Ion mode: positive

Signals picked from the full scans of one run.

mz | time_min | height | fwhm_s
911.531 | 15.98 | 6.6e1 | 8
602.562 | 15.98 | 6.1e1 | 20
578.556 | 15.99 | 8.1e1 | 6
441.311 | 15.99 | 7.7e1 | 8
184.987 | 16.00 | 6.9e1 | 13
284.293 | 16.02 | 1.4e2 | 4
552.544 | 16.02 | 7.3e1 | 24
594.599 | 16.03 | 7.4e1 | 5
600.422 | 16.04 | 6.2e1 | 4
538.530 | 16.04 | 6.2e1 | 10
636.643 | 16.04 | 6.1e1 | 19
618.596 | 16.05 | 6.8e1 | 46
310.308 | 16.08 | 5.4e2 | 5
582.597 | 16.08 | 6.8e1 | 9
632.606 | 16.08 | 6.2e1 | 7
576.545 | 16.08 | 6.3e1 | 53
634.623 | 16.09 | 7.2e1 | 25
604.577 | 16.10 | 7.5e1 | 33
636.636 | 16.13 | 6.0e1 | 7
566.561 | 16.13 | 7.3e1 | 16
624.636 | 16.15 | 6.0e1 | 10
580.575 | 16.16 | 8.1e1 | 45
564.547 | 16.16 | 7.2e1 | 36
552.540 | 16.16 | 7.0e1 | 7
618.589 | 16.16 | 6.8e1 | 6
606.593 | 16.17 | 7.4e1 | 16
622.623 | 16.17 | 7.3e1 | 40
552.549 | 16.18 | 6.9e1 | 10
578.556 | 16.19 | 7.2e1 | 6
538.534 | 16.20 | 5.8e1 | 6
620.609 | 16.21 | 6.8e1 | 21
336.325 | 16.22 | 1.9e2 | 4
580.582 | 16.22 | 7.1e1 | 6
590.561 | 16.24 | 6.7e1 | 34
648.636 | 16.24 | 6.3e1 | 26
636.644 | 16.27 | 7.0e1 | 5
632.609 | 16.27 | 6.1e1 | 9
582.588 | 16.28 | 6.5e1 | 16
604.570 | 16.29 | 6.3e1 | 4
606.597 | 16.30 | 8.3e1 | 3
